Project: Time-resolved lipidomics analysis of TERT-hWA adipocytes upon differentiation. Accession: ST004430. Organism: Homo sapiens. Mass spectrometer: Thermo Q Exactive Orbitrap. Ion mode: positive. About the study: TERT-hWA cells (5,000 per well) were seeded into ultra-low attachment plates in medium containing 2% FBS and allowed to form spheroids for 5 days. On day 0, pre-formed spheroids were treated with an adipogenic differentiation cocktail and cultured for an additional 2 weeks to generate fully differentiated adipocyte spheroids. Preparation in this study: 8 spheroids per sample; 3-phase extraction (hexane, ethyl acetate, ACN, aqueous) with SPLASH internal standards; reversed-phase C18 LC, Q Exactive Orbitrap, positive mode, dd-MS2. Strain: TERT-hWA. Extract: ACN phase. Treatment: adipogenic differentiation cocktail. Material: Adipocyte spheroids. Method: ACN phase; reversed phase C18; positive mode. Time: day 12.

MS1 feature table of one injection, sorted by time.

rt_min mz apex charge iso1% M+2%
7.06 337.315 2.8e4 - - -
7.10 346.223 8.5e4 - - -
7.10 393.288 5.1e4 - - -
7.10 404.265 3.8e4 - - -
7.10 328.248 3.4e4 - - -
7.10 323.191 3.3e4 - - -
7.10 332.243 3.3e4 - - -
7.10 421.889 3.2e4 - - -
7.10 732.552 3.2e4 - - -
7.10 330.228 3.1e4 - - -
7.10 330.301 2.6e4 - - -
7.15 354.895 1.4e5 - - -
7.15 573.851 5.9e4 - - -
7.15 294.192 3.7e4 - - -
7.15 408.260 3.6e4 - - -
7.15 490.389 3.5e4 - - -
7.15 344.207 3.3e4 - - -
7.15 374.254 2.8e4 - - -
7.15 309.284 2.7e4 - - -
7.19 580.229 1.5e5 1 52 33
7.19 478.844 1.3e5 - - -
7.19 412.854 1.0e5 - - -
7.19 759.503 3.8e4 - - -
7.19 445.331 3.6e4 - - -
7.19 340.358 3.2e4 - - -
7.24 647.423 1.6e5 - - -
7.24 710.492 1.3e5 - - -
7.24 1166.749 7.2e4 - - -
7.24 448.400 6.2e4 - - -
7.24 371.102 4.6e4 - - -
7.28 1138.758 1.2e5 1 60 -
7.28 420.405 9.1e4 - - -
7.28 1143.712 7.0e4 - - -
7.28 766.779 4.4e4 - - -
7.28 673.529 3.9e4 - - -
7.28 374.839 3.5e4 - - -
7.28 495.834 3.5e4 - - -
7.28 288.956 3.3e4 - - -
7.28 326.254 2.7e4 - - -
7.28 295.943 2.5e4 - - -
7.32 1159.686 1.5e5 1 85 -
7.32 505.863 6.9e4 - - -
7.32 776.807 4.4e4 - - -
7.32 604.791 3.6e4 - - -
7.32 620.776 3.4e4 - - -
7.37 546.832 1.2e5 - - -
7.37 616.816 6.1e4 - - -
7.37 276.879 4.4e4 - - -
7.37 468.891 3.8e4 - - -
7.37 538.800 3.7e4 - - -
7.37 546.343 2.8e4 - - -
7.41 534.453 8.8e4 - - -
7.41 510.356 7.5e4 1 43 -
7.41 548.829 7.4e4 - - -
7.41 896.798 6.2e4 - - -
7.41 499.905 5.2e4 - - -
7.41 684.804 4.8e4 - - -
7.41 719.855 3.4e4 - - -
7.41 724.490 3.3e4 - - -
7.41 776.580 3.2e4 - - -
7.41 476.906 2.9e4 - - -
7.41 436.400 2.4e4 - - -
7.46 859.607 1.2e5 1 58 -
7.46 534.395 1.0e5 - - -
7.46 682.807 8.1e4 - - -
7.46 535.399 6.6e4 - - -
7.46 536.803 4.3e4 - - -
7.46 709.826 4.1e4 - - -
7.46 834.767 3.6e4 - - -
7.46 563.822 2.6e4 - - -
7.50 548.468 1.2e5 1 42 -
7.50 520.437 1.1e5 1 34 -
7.50 782.500 6.9e4 - - -
7.50 376.379 5.5e4 - - -
7.50 844.795 3.0e4 - - -
7.55 378.901 5.9e4 - - -
7.55 400.904 3.8e4 - - -
7.55 313.236 3.3e4 - - -
7.55 320.244 3.1e4 - - -
7.59 571.379 5.5e4 - - -
7.59 408.919 3.3e4 - - -
7.59 366.264 3.3e4 - - -
7.59 340.212 3.0e4 - - -
7.63 614.819 8.8e4 - - -
7.63 288.955 3.1e4 - - -
7.63 377.327 3.1e4 - - -
7.63 273.139 3.0e4 - - -
7.63 427.380 2.6e4 - - -
7.63 350.822 2.6e4 - - -
7.63 285.243 2.5e4 - - -
7.68 472.438 6.7e4 - - -
7.68 557.446 3.6e4 - - -
7.68 489.876 2.8e4 - - -
7.68 337.315 2.7e4 - - -
7.68 330.228 2.6e4 - - -
7.68 582.863 2.5e4 - - -
7.72 426.367 1.2e5 - - -
7.72 558.858 9.2e4 - - -
7.72 828.811 7.9e4 - - -
7.72 514.876 4.2e4 - - -
7.72 886.769 3.6e4 - - -
7.72 292.212 3.4e4 - - -
7.72 385.184 3.3e4 - - -
7.72 606.788 3.1e4 - - -
7.72 460.306 3.0e4 - - -
7.77 778.539 1.6e5 1 42 -
7.77 752.791 4.0e4 - - -
7.77 777.813 3.7e4 - - -
7.77 340.931 3.6e4 - - -
7.77 974.815 3.2e4 - - -
7.81 307.190 4.9e4 - - -
7.81 252.181 3.7e4 - - -
7.86 728.523 1.0e5 1 41 -
7.86 764.545 7.6e4 - - -
7.86 626.845 6.8e4 - - -
7.86 906.827 4.5e4 - - -
7.86 964.786 3.7e4 - - -
7.86 368.872 3.0e4 - - -
7.86 293.288 3.0e4 - - -
7.90 583.880 7.8e4 - - -
7.90 322.295 2.4e4 - - -
7.94 499.319 1.5e5 1 32 -
7.94 471.425 1.1e5 - - -
7.94 575.504 9.9e4 - - -
7.94 857.516 9.6e4 - - -
7.94 463.319 7.9e4 - - -
7.94 670.243 7.2e4 - - -
7.94 879.499 5.6e4 - - -
7.94 448.437 5.0e4 - - -
7.94 369.189 3.5e4 - - -
7.94 492.885 2.5e4 - - -
7.99 831.500 1.5e5 1 49 -
7.99 809.518 1.5e5 - - -
7.99 853.483 9.8e4 - - -
7.99 352.248 3.1e4 - - -
7.99 308.207 3.0e4 - - -
7.99 259.153 2.5e4 - - -
8.03 881.516 1.2e5 - - -
8.03 599.505 1.2e5 - - -
8.03 859.534 7.4e4 - - -
8.03 903.499 6.6e4 - - -
8.03 618.451 6.2e4 - - -
8.03 460.307 3.2e4 - - -
8.03 326.254 2.8e4 - - -
8.03 325.200 2.8e4 - - -
8.08 662.513 5.5e4 - - -
8.08 567.892 3.5e4 - - -
8.12 844.794 3.0e4 - - -
8.17 537.356 8.5e4 - - -
8.21 760.513 6.2e4 - - -
8.21 800.443 5.4e4 - - -
8.25 756.480 1.3e5 1 47 -
8.25 778.462 8.6e4 - - -
8.25 777.814 3.2e4 - - -
8.25 330.228 2.8e4 - - -
8.30 784.514 5.5e4 - - -
8.30 810.529 4.7e4 - - -
8.30 268.155 4.4e4 - - -
8.30 288.956 3.4e4 - - -
8.30 820.780 3.2e4 - - -
8.30 296.207 2.7e4 - - -
8.34 393.339 6.1e4 - - -
8.34 445.335 4.4e4 - - -
8.34 483.291 4.0e4 - - -
8.34 431.239 3.4e4 - - -
8.34 309.131 2.8e4 - - -
8.39 654.248 1.6e5 1 58 44
8.39 437.876 8.8e4 - - -
8.39 750.794 6.4e4 - - -
8.39 475.379 5.9e4 - - -
8.39 293.173 4.7e4 - - -
8.39 371.101 4.5e4 - - -
8.43 330.170 2.9e4 - - -
8.43 265.180 2.7e4 - - -
8.48 830.576 9.9e4 1 46 -
8.48 497.361 5.9e4 - - -
8.48 697.526 4.2e4 - - -
8.48 276.181 3.1e4 - - -
8.48 352.103 3.1e4 - - -
8.48 317.886 2.9e4 - - -
8.48 309.168 2.8e4 - - -
8.52 385.154 3.5e4 - - -
8.56 724.508 9.8e4 1 64 -
8.56 569.385 8.1e4 - - -
8.56 696.476 6.0e4 - - -
8.56 802.535 4.9e4 - - -
8.61 888.496 7.6e4 1 49 -
8.61 679.450 5.5e4 - - -
8.61 956.482 3.7e4 - - -
8.61 308.207 3.7e4 - - -
8.61 283.175 3.6e4 - - -
8.61 294.192 3.6e4 - - -
8.65 704.587 4.4e4 - - -
8.65 316.176 3.5e4 - - -
8.65 374.254 3.0e4 - - -
8.70 821.511 1.2e5 - - -
8.70 794.492 1.1e5 1 44 -
8.70 768.495 7.3e4 - - -
8.70 723.542 4.8e4 - - -
8.70 704.574 3.8e4 - - -
8.70 379.253 3.4e4 - - -
8.70 480.158 3.4e4 - - -
8.70 332.243 3.3e4 - - -
8.70 259.206 2.9e4 - - -
8.75 732.456 1.7e5 - - -
8.75 738.507 1.6e5 1 74 -
8.75 787.619 1.2e5 - - -
8.75 874.557 1.1e5 1 50 -
8.75 922.500 1.0e5 - - -
8.75 777.538 6.5e4 - - -
8.75 800.443 6.5e4 - - -
8.75 352.233 4.9e4 - - -
8.75 560.424 4.3e4 - - -
8.75 330.264 3.7e4 - - -
8.75 309.284 3.6e4 - - -
8.75 392.265 3.5e4 - - -
8.75 294.264 3.4e4 - - -
8.75 292.212 2.7e4 - - -
8.79 569.541 7.8e4 - - -
8.79 990.488 7.3e4 - - -
8.79 320.207 5.0e4 - - -
8.79 404.410 4.6e4 - - -
8.79 299.258 4.4e4 - - -
8.79 300.181 4.2e4 - - -
8.79 322.295 3.4e4 - - -
8.79 377.327 3.1e4 - - -
8.79 365.346 2.8e4 - - -
8.84 904.591 1.2e5 1 48 -
8.84 778.537 8.1e4 - - -
8.84 330.300 3.6e4 - - -
8.84 257.100 3.4e4 - - -
8.84 563.371 3.2e4 - - -
8.84 348.202 3.0e4 - - -
8.84 280.248 2.8e4 - - -
8.88 878.576 9.9e4 - - -
8.88 400.233 3.6e4 - - -
8.88 279.180 2.8e4 - - -
8.93 792.576 1.6e5 1 52 -
8.93 481.473 5.9e4 - - -
8.93 775.549 4.5e4 - - -
8.93 295.116 3.6e4 - - -
8.93 326.269 3.0e4 - - -
8.97 648.463 6.8e4 - - -
8.97 567.892 4.0e4 - - -
8.97 411.173 3.8e4 - - -
8.97 752.791 3.7e4 - - -
8.97 276.181 3.3e4 - - -
8.97 779.539 3.1e4 - - -
8.97 356.910 2.7e4 - - -
9.02 803.543 6.2e4 - - -
9.02 390.249 4.3e4 - - -
9.02 424.898 3.1e4 - - -
9.06 880.592 1.6e5 1 58 -
9.06 499.289 5.6e4 - - -
9.06 802.536 4.9e4 - - -
9.11 859.532 1.5e5 - - -
9.11 577.520 1.4e5 - - -
9.11 881.514 7.5e4 - - -
9.11 283.152 4.7e4 - - -
9.11 360.851 3.7e4 - - -
9.11 278.269 3.4e4 - - -
9.11 416.813 3.2e4 - - -
9.15 837.550 9.8e4 - - -
9.15 764.521 5.1e4 - - -
9.15 317.136 2.7e4 - - -
9.20 714.508 1.1e5 1 45 -
9.20 692.523 5.9e4 - - -
9.20 269.075 4.9e4 - - -
9.20 402.825 3.5e4 - - -
9.20 280.838 2.9e4 - - -
9.24 745.558 1.2e5 1 37 -
9.24 285.131 4.9e4 - - -
9.29 688.525 5.8e4 - - -
9.29 629.372 4.0e4 - - -
9.33 766.562 6.7e4 - - -
9.33 818.782 4.4e4 - - -
9.33 964.786 4.0e4 - - -
9.33 297.131 3.7e4 - - -
9.33 974.815 3.5e4 - - -
9.33 276.879 3.4e4 - - -
9.37 719.571 6.5e4 - - -
9.37 363.930 5.9e4 - - -
9.37 341.158 4.7e4 - - -
9.37 391.108 4.0e4 - - -
9.37 428.839 3.5e4 - - -
9.37 766.779 3.4e4 - - -
9.42 559.434 1.1e5 - - -
9.42 672.497 7.2e4 - - -
9.42 788.545 7.0e4 - - -
9.42 267.121 6.5e4 - - -
9.42 446.888 5.7e4 - - -
9.42 329.157 5.5e4 - - -
9.42 906.827 4.7e4 - - -
9.42 776.807 3.7e4 - - -
9.42 484.801 3.3e4 - - -
9.42 468.816 3.3e4 - - -
9.42 265.143 2.9e4 - - -
9.46 832.586 1.5e5 1 43 -
9.46 760.823 1.2e5 - - -
9.46 572.489 1.2e5 - - -
9.46 784.511 1.2e5 1 38 -
9.46 760.202 9.7e4 1 71 -
9.46 646.482 8.2e4 - - -
9.46 311.147 6.0e4 - - -
9.46 714.544 5.7e4 - - -
9.46 806.493 5.5e4 - - -
9.46 651.867 5.1e4 - - -
9.46 331.223 4.5e4 - - -
9.46 337.235 4.2e4 - - -
9.46 352.248 3.4e4 - - -
9.46 385.184 3.2e4 - - -
9.51 592.458 1.8e5 - - -
9.51 757.445 1.6e5 - - -
9.51 780.520 1.1e5 - - -
9.51 297.185 8.7e4 - - -
9.51 735.463 8.7e4 - - -
9.51 647.423 6.8e4 - - -
9.51 565.388 6.7e4 - - -
9.51 666.604 4.3e4 - - -
9.51 431.239 3.3e4 - - -
9.51 470.813 3.0e4 - - -
9.51 259.152 2.8e4 - - -
9.55 640.588 6.5e4 - - -
9.55 271.033 5.0e4 - - -
9.55 348.348 3.2e4 - - -
9.55 440.870 3.0e4 - - -
9.60 719.855 4.9e4 - - -
9.60 325.163 4.2e4 - - -
9.60 319.224 3.4e4 - - -
9.60 691.546 3.2e4 - - -
9.60 399.251 3.0e4 - - -
9.64 702.864 1.6e5 - - -
9.64 351.100 1.5e5 1 22 -
9.64 770.852 1.2e5 - - -
9.64 515.892 8.8e4 - - -
9.64 271.115 6.1e4 - - -
9.64 698.792 4.8e4 - - -
9.64 348.990 4.6e4 - - -
9.64 514.876 4.3e4 - - -
9.64 762.821 3.9e4 - - -
9.64 709.826 3.9e4 - - -
9.64 313.236 3.6e4 - - -
9.64 400.828 3.4e4 - - -
9.64 340.931 3.3e4 - - -
9.64 316.176 3.1e4 - - -
9.68 838.839 7.6e4 - - -
9.68 641.838 5.4e4 - - -
9.68 309.131 3.1e4 - - -
9.73 690.542 7.4e4 - - -
9.73 316.212 5.6e4 - - -
9.73 253.143 4.5e4 - - -
9.73 557.446 4.1e4 - - -
9.77 748.528 1.6e5 1 51 -
9.77 269.175 5.3e4 - - -
9.77 251.127 5.2e4 - - -
9.77 271.227 3.9e4 - - -
9.82 793.545 1.5e5 1 45 -
9.82 738.715 1.1e5 - - -
9.82 896.604 1.1e5 - - -
9.82 818.587 7.0e4 - - -
9.82 336.238 4.2e4 - - -
9.82 276.217 4.2e4 - - -
9.86 834.601 1.1e5 1 58 -
9.86 744.493 1.1e5 - - -
9.86 776.604 1.1e5 - - -
9.86 916.525 8.2e4 - - -
9.86 796.505 8.1e4 - - -
9.86 779.545 7.4e4 2 117 -
9.86 759.088 5.6e4 - - -
9.86 377.327 5.5e4 - - -
9.86 546.344 4.2e4 - - -
9.86 271.153 3.6e4 - - -
9.86 281.165 3.4e4 - - -
9.91 1026.485 1.2e5 1 47 -
9.91 852.503 1.1e5 - - -
9.91 1120.813 9.4e4 2 102 -
9.91 738.592 9.3e4 - - -
9.91 393.288 8.3e4 - - -
9.91 857.020 8.1e4 - - -
9.91 872.537 8.1e4 - - -
9.91 1094.472 7.9e4 - - -
9.91 964.590 7.9e4 - - -
9.91 874.486 6.9e4 - - -
9.91 791.576 6.5e4 - - -
9.91 766.571 6.4e4 - - -
9.91 252.997 5.9e4 - - -
9.95 830.566 1.5e5 1 51 -
9.95 732.661 1.5e5 - - -
9.95 746.592 1.3e5 2 105 -
9.95 732.429 1.3e5 - - -
9.95 742.029 1.1e5 - - -
9.95 880.483 9.5e4 1 54 -
9.95 948.468 7.5e4 - - -
9.95 1016.455 7.3e4 - - -
9.95 729.055 6.9e4 - - -
9.95 896.461 6.4e4 1 90 -
9.95 833.674 4.7e4 - - -
9.95 295.152 4.7e4 - - -
9.95 742.660 4.5e4 - - -
9.95 283.226 4.2e4 - - -
